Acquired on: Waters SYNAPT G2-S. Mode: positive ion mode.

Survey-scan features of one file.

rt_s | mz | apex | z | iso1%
806 | 133.064 | 1.6e3 | - | -
811 | 122.964 | 2.7e3 | - | -
811 | 108.962 | 2.4e3 | - | -
811 | 197.917 | 2.2e3 | - | -
811 | 213.889 | 2.2e3 | - | -
811 | 113.940 | 8.1e2 | - | -
811 | 244.916 | 7.3e2 | - | -
811 | 202.895 | 5.6e2 | - | -
811 | 107.960 | 4.1e2 | - | -
815 | 131.930 | 2.6e3 | - | -
815 | 258.863 | 1.0e3 | - | -
815 | 242.883 | 8.2e2 | - | -
815 | 160.964 | 7.8e2 | - | -
815 | 115.979 | 7.7e2 | - | -
815 | 260.890 | 5.4e2 | - | -
815 | 101.986 | 4.4e2 | - | -
815 | 155.963 | 3.6e2 | - | -
815 | 109.960 | 3.5e2 | - | -
819 | 111.969 | 1.2e3 | - | -
819 | 102.013 | 5.0e2 | - | -
819 | 295.837 | 3.3e2 | - | -
823 | 247.893 | 1.9e3 | - | -
823 | 201.887 | 1.8e3 | - | -
823 | 279.864 | 1.3e3 | - | -
823 | 116.975 | 1.2e3 | - | -
823 | 219.898 | 8.8e2 | - | -
823 | 149.955 | 7.1e2 | - | -
823 | 185.892 | 5.6e2 | - | -
823 | 186.956 | 5.6e2 | - | -
823 | 139.964 | 5.5e2 | - | -
823 | 347.819 | 3.7e2 | - | -
823 | 104.958 | 3.5e2 | - | -
823 | 229.861 | 3.4e2 | - | -
823 | 238.937 | 3.2e2 | - | -
823 | 185.941 | 3.1e2 | - | -
823 | 104.010 | 1.8e2 | - | -
826 | 172.977 | 2.4e3 | - | -
826 | 135.993 | 1.7e3 | - | -
826 | 124.956 | 1.4e3 | - | -
826 | 234.863 | 1.4e3 | - | -
826 | 145.930 | 1.1e3 | - | -
826 | 392.815 | 9.9e2 | - | -
826 | 246.863 | 9.9e2 | - | -
826 | 258.886 | 7.9e2 | - | -
826 | 196.410 | 6.9e2 | - | -
826 | 177.902 | 6.1e2 | - | -
826 | 100.932 | 5.9e2 | - | -
826 | 138.960 | 5.9e2 | - | -
826 | 216.933 | 4.7e2 | - | -
826 | 171.420 | 4.1e2 | - | -
826 | 187.405 | 4.0e2 | - | -
826 | 127.457 | 3.9e2 | - | -
826 | 156.968 | 3.8e2 | - | -
826 | 124.976 | 3.4e2 | - | -
826 | 206.949 | 3.0e2 | - | -
826 | 156.993 | 2.8e2 | - | -
826 | 140.972 | 2.8e2 | - | -
826 | 131.974 | 2.6e2 | - | -
826 | 146.953 | 2.3e2 | - | -
826 | 259.857 | 2.3e2 | - | -
826 | 323.829 | 2.3e2 | - | -
826 | 201.865 | 2.1e2 | - | -
826 | 235.875 | 2.1e2 | - | -
826 | 112.975 | 1.9e2 | - | -
831 | 191.940 | 2.7e3 | - | -
831 | 131.951 | 2.3e3 | - | -
831 | 275.888 | 1.8e3 | - | -
831 | 101.940 | 1.6e3 | - | -
831 | 411.756 | 1.2e3 | - | -
831 | 172.862 | 1.0e3 | - | -
831 | 217.860 | 1.0e3 | - | -
831 | 222.959 | 9.9e2 | - | -
831 | 192.924 | 8.2e2 | - | -
831 | 218.867 | 8.2e2 | - | -
831 | 136.463 | 6.8e2 | - | -
831 | 129.982 | 5.4e2 | - | -
831 | 280.868 | 4.9e2 | - | -
831 | 183.957 | 4.9e2 | - | -
831 | 210.934 | 4.8e2 | - | -
831 | 177.967 | 4.7e2 | - | -
831 | 260.862 | 4.3e2 | - | -
831 | 174.877 | 4.3e2 | - | -
831 | 233.878 | 3.9e2 | - | -
831 | 128.971 | 3.7e2 | - | -
831 | 210.407 | 3.6e2 | - | -
831 | 232.867 | 3.4e2 | - | -
831 | 193.948 | 3.2e2 | - | -
831 | 173.872 | 3.1e2 | - | -
831 | 308.858 | 2.9e2 | - | -
831 | 165.922 | 2.7e2 | - | -
831 | 408.853 | 2.4e2 | - | -
831 | 207.943 | 2.3e2 | - | -
831 | 409.760 | 2.2e2 | - | -
831 | 211.938 | 2.0e2 | - | -
831 | 199.893 | 1.8e2 | - | -
831 | 252.830 | 1.6e2 | - | -
834 | 213.923 | 1.2e3 | - | -
834 | 276.884 | 9.7e2 | - | -
834 | 197.909 | 9.1e2 | - | -
834 | 150.915 | 6.7e2 | - | -
834 | 322.889 | 6.7e2 | - | -
834 | 453.785 | 6.6e2 | - | -
834 | 192.931 | 6.5e2 | - | -
834 | 385.839 | 5.8e2 | - | -
834 | 425.784 | 5.0e2 | - | -
834 | 100.933 | 4.8e2 | - | -
834 | 290.858 | 3.9e2 | - | -
834 | 115.940 | 3.7e2 | - | -
834 | 224.909 | 3.3e2 | - | -
834 | 153.919 | 3.3e2 | - | -
834 | 471.788 | 2.7e2 | - | -
834 | 154.991 | 2.4e2 | - | -
834 | 221.913 | 2.1e2 | - | -
834 | 318.795 | 2.0e2 | - | -
834 | 205.914 | 1.8e2 | - | -
834 | 226.967 | 1.5e2 | - | -
839 | 193.917 | 1.3e3 | - | -
839 | 303.883 | 1.2e3 | 1 | 30
839 | 367.827 | 7.0e2 | - | -
839 | 188.938 | 6.4e2 | - | -
839 | 219.931 | 6.0e2 | - | -
839 | 153.912 | 5.2e2 | - | -
839 | 261.920 | 3.2e2 | - | -
839 | 135.946 | 3.1e2 | - | -
839 | 325.871 | 3.0e2 | - | -
839 | 168.919 | 2.9e2 | - | -
839 | 246.908 | 2.9e2 | - | -
839 | 143.971 | 2.8e2 | - | -
839 | 145.978 | 2.3e2 | - | -
839 | 151.945 | 1.9e2 | - | -
839 | 191.919 | 1.8e2 | - | -
839 | 324.831 | 1.7e2 | - | -
842 | 193.931 | 5.7e2 | - | -
842 | 396.791 | 5.0e2 | - | -
842 | 255.945 | 3.5e2 | - | -
842 | 110.961 | 3.4e2 | - | -
842 | 312.843 | 2.9e2 | - | -
842 | 274.889 | 2.4e2 | - | -
842 | 394.852 | 2.3e2 | - | -
842 | 386.835 | 2.1e2 | - | -
842 | 128.951 | 1.7e2 | - | -
842 | 489.733 | 1.6e2 | - | -
847 | 152.922 | 5.9e2 | - | -
847 | 238.933 | 4.4e2 | - | -
847 | 293.856 | 4.3e2 | - | -
847 | 445.804 | 3.0e2 | - | -
847 | 260.885 | 2.8e2 | - | -
847 | 335.859 | 2.7e2 | - | -
847 | 170.982 | 1.9e2 | - | -
847 | 158.003 | 1.7e2 | - | -
850 | 269.911 | 9.9e2 | - | -
850 | 287.917 | 6.0e2 | - | -
850 | 246.895 | 4.1e2 | - | -
850 | 143.966 | 2.9e2 | - | -
850 | 311.834 | 2.0e2 | - | -
850 | 107.951 | 1.6e2 | - | -
854 | 251.903 | 3.5e2 | - | -
854 | 240.391 | 2.3e2 | - | -
854 | 267.875 | 1.6e2 | - | -
858 | 131.962 | 4.5e2 | - | -
858 | 169.907 | 3.8e2 | - | -
858 | 263.904 | 3.7e2 | - | -
858 | 337.861 | 2.5e2 | - | -
858 | 211.926 | 2.2e2 | - | -
858 | 311.935 | 1.3e2 | - | -
862 | 197.899 | 2.8e2 | - | -
862 | 157.965 | 2.3e2 | - | -
866 | 252.897 | 3.1e2 | - | -
866 | 238.929 | 1.4e2 | - | -
870 | 367.892 | 2.1e2 | - | -
874 | 297.904 | 1.6e2 | - | -
874 | 219.937 | 1.5e2 | - | -
878 | 266.915 | 4.6e2 | - | -
